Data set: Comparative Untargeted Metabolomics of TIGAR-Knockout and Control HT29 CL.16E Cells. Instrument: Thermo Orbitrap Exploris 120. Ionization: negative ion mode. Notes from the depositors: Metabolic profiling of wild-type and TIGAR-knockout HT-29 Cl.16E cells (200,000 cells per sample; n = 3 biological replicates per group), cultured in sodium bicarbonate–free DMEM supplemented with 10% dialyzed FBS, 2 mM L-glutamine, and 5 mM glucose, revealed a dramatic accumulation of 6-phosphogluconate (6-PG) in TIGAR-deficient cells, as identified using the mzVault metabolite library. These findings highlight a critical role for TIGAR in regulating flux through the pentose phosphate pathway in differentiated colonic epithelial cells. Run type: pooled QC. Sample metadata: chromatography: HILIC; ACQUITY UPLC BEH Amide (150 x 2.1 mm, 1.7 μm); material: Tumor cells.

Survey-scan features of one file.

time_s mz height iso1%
221 72.993 9.6e5 -
221 422.055 4.1e5 -
221 425.123 8.9e5 -
221 198.028 6.9e5 -
221 227.067 6.2e5 -
222 187.098 4.5e6 11
222 200.039 7.3e5 -
222 196.994 6.1e5 -
222 198.027 8.2e5 -
222 82.954 6.1e5 -
222 256.094 7.7e5 -
222 212.068 7.0e5 -
223 130.931 4.6e6 -
223 790.581 7.2e5 60
223 182.959 6.4e5 -
223 853.578 4.3e5 50
223 164.955 2.0e6 -
223 826.558 8.4e5 43
224 164.955 2.0e6 -
224 431.149 4.9e5 -
226 162.056 3.0e6 -
226 91.040 1.9e6 -
226 644.584 4.4e5 -
226 130.931 3.5e6 -
226 164.955 2.0e6 -
227 194.906 2.3e6 -
227 172.958 9.0e5 -
227 272.883 8.3e5 -
227 124.007 3.0e6 -
227 162.056 2.1e6 -
228 345.029 4.5e5 -
228 802.512 2.1e6 46
228 79.957 1.0e6 -
228 130.931 3.4e6 -
229 487.142 6.4e5 -
229 125.007 5.7e5 -
229 418.000 4.7e5 -
229 689.428 5.0e6 40
229 521.033 1.4e6 -
229 146.926 1.1e6 -
230 126.003 3.6e6 -
230 119.976 2.6e6 -
230 463.259 1.2e6 -
230 165.019 1.2e6 -
230 114.958 1.1e6 -
230 501.047 9.3e5 -
230 999.110 6.2e5 -
230 374.036 1.9e6 -
230 79.957 2.3e6 -
230 71.014 9.6e5 -
230 286.978 4.5e5 -
231 499.051 5.1e6 9
231 164.955 2.3e6 -
231 749.081 2.2e6 19
231 132.929 1.6e6 -
231 896.077 7.0e5 31
231 876.091 6.3e5 27
231 184.976 5.0e5 -
231 626.061 4.3e5 -
231 249.022 4.9e6 5
231 119.976 3.2e6 -
231 125.007 7.4e5 -
231 93.009 6.6e5 -
231 91.030 5.9e5 -
231 85.004 5.6e5 -
231 273.000 4.3e5 -
231 1021.092 4.1e5 -
231 576.344 3.9e6 29
231 624.066 2.1e6 -
231 874.095 1.8e6 27
231 114.936 1.3e6 -
231 646.048 6.5e5 -
231 396.018 6.3e5 -
231 460.142 5.3e5 -
232 164.955 2.3e6 -
232 771.063 9.0e5 21
232 572.313 8.6e5 -
232 251.018 4.8e5 -
232 125.011 1.5e6 -
232 164.000 4.5e5 -
232 271.004 4.6e6 -
232 130.931 3.0e6 -
232 182.959 5.5e5 -
232 401.946 5.4e5 -
233 132.929 1.3e6 -
233 125.004 5.4e5 -
234 209.013 6.8e5 -
234 117.036 5.1e5 -
234 71.014 9.2e5 -
234 173.082 4.7e5 -
235 130.931 2.9e6 -
235 194.906 2.8e6 -
235 182.959 5.8e5 -
235 130.931 2.6e6 -
235 164.955 2.2e6 -
236 167.837 3.6e6 -
236 169.834 3.3e6 -
236 132.868 2.6e6 -
236 171.832 1.4e6 -
236 713.474 1.4e6 33
236 134.865 1.2e6 -
236 136.863 6.8e5 -
236 134.866 6.7e5 -
236 134.895 6.2e5 -
236 375.224 6.2e5 -
236 173.829 5.5e5 -
237 164.955 2.1e6 -
237 182.960 5.7e5 -
239 123.902 2.2e6 -
239 224.023 4.1e5 -
239 515.102 5.7e5 23
239 152.986 4.4e5 -
240 521.102 5.8e5 24
240 196.994 7.3e5 -
241 194.906 3.5e6 -
241 114.936 1.1e6 -
241 167.837 2.5e6 -
241 169.834 2.4e6 -
241 132.868 1.9e6 -
241 124.007 1.9e6 -
241 172.958 1.5e6 -
241 134.865 1.0e6 -
241 171.832 8.4e5 -
241 490.306 5.7e5 -
241 136.863 4.5e5 -
242 134.895 4.5e5 -
243 124.007 3.3e6 -
243 80.965 1.4e6 -
243 114.936 9.9e5 -
243 151.007 6.1e5 -
243 130.931 2.3e6 -
243 146.926 8.2e5 -
243 164.072 6.9e5 -
244 245.043 2.7e6 6
244 182.959 5.4e5 -
245 152.986 1.2e6 -
245 224.068 5.4e5 -
245 123.902 2.0e6 -
245 802.512 4.5e5 -
245 101.024 3.8e6 6
245 145.014 3.4e6 7
245 576.344 1.1e6 -
246 689.428 1.4e6 43
247 164.072 1.7e6 11
247 182.959 5.1e5 -
247 171.832 4.1e5 -
248 194.906 3.6e6 -
248 172.958 1.6e6 -
248 114.936 1.0e6 -
249 154.947 1.9e6 -
249 501.087 4.1e5 -
249 194.906 4.0e6 -
250 182.959 5.0e5 -
250 172.958 1.8e6 -
251 130.931 2.1e6 -
251 194.906 4.0e6 -
253 123.902 1.6e6 -
253 112.961 2.9e6 -
253 182.959 4.9e5 -
253 154.947 2.4e6 -
253 172.958 1.8e6 -
254 130.931 2.1e6 -
254 194.906 3.9e6 -
254 132.868 1.7e6 -
254 167.837 1.6e6 -
254 171.832 5.2e5 -
254 410.204 4.1e5 -
255 130.931 2.0e6 -
255 101.024 4.9e6 4
255 145.014 4.4e6 5
256 182.959 5.8e5 -
256 114.936 9.4e5 -
256 194.906 4.1e6 -
256 273.883 4.2e5 -
257 515.102 1.6e6 -
257 130.931 1.9e6 -
257 336.898 6.6e5 -
257 166.018 4.2e5 -
257 182.960 4.2e5 -
257 123.902 1.7e6 -
257 194.906 4.3e6 -
257 286.060 1.4e6 11
257 182.967 1.3e6 -
257 182.970 5.4e5 -
257 306.040 4.3e5 -
258 198.033 1.4e6 -
258 172.958 2.0e6 -
258 130.931 1.8e6 -
259 180.981 8.4e5 -
259 533.112 7.2e5 23
259 114.936 8.4e5 -
260 123.902 1.9e6 -
260 194.906 4.1e6 -
261 130.931 1.9e6 -
261 89.024 1.7e6 -
261 180.981 8.4e5 -
261 168.981 4.7e5 -
261 123.902 1.8e6 -
261 71.014 9.4e5 -
261 198.033 1.1e6 -
